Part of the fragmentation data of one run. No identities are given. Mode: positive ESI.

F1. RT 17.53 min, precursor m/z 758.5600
184.0518 100 / 185.0378 24 / 186.0424 8 / 699.5260 2

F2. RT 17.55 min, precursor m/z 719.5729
184.0413 100 / 595.4696 13 / 701.5621 19

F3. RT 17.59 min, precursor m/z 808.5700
184.0032 100 / 185.0531 19 / 186.0449 3 / 748.6081 7 / 749.5873 2

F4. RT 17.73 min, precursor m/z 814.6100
502.4483 9 / 627.6583 13 / 628.6623 17 / 629.6223 100 / 673.1117 8 / 673.7206 21 / 755.6254 7 / 756.6341 91 /
779.5596 5 / 796.8273 4

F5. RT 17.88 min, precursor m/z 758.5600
184.0745 100 / 185.0377 24 / 186.0604 8 / 503.1273 3

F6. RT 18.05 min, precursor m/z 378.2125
97.0673 31 / 99.0775 41 / 101.0981 17 / 113.1519 18 / 115.1122 26 / 123.1278 17 / 141.0832 25 / 248.2077 25 /
360.1668 100 / 361.2560 48

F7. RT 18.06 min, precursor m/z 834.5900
184.0178 100 / 185.0633 22 / 186.0349 8 / 627.6230 5 / 649.5872 18 / 689.5543 6 / 747.5871 10 / 766.6503 4 /
817.0538 4 / 834.5811 17

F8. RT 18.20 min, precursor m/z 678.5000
95.0854 4 / 109.1011 3 / 121.1011 3 / 184.0737 16 / 209.1901 4 / 210.1941 4 / 535.4723 10 / 536.4765 14 /
537.4788 100 / 678.4969 3

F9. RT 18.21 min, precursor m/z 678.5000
535.4937 11 / 536.5309 15 / 537.4678 100 / 538.2238 3 / 661.5216 3

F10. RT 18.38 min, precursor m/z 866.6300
807.7322 12 / 808.7099 100 / 828.5374 4 / 848.6924 6

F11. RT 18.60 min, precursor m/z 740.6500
184.0744 100 / 185.0818 26 / 186.1562 9 / 599.5676 4 / 710.8467 9 / 721.7685 3 / 722.7678 15 / 723.6285 2

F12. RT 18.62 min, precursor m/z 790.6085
184.0676 88 / 524.3847 8 / 526.4086 3 / 610.6196 3 / 649.6423 27 / 730.5656 3 / 731.6901 6 / 732.6492 100 /
772.8369 3 / 773.8167 6

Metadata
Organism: Homo sapiens
MS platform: LTQ Velos ETD
Study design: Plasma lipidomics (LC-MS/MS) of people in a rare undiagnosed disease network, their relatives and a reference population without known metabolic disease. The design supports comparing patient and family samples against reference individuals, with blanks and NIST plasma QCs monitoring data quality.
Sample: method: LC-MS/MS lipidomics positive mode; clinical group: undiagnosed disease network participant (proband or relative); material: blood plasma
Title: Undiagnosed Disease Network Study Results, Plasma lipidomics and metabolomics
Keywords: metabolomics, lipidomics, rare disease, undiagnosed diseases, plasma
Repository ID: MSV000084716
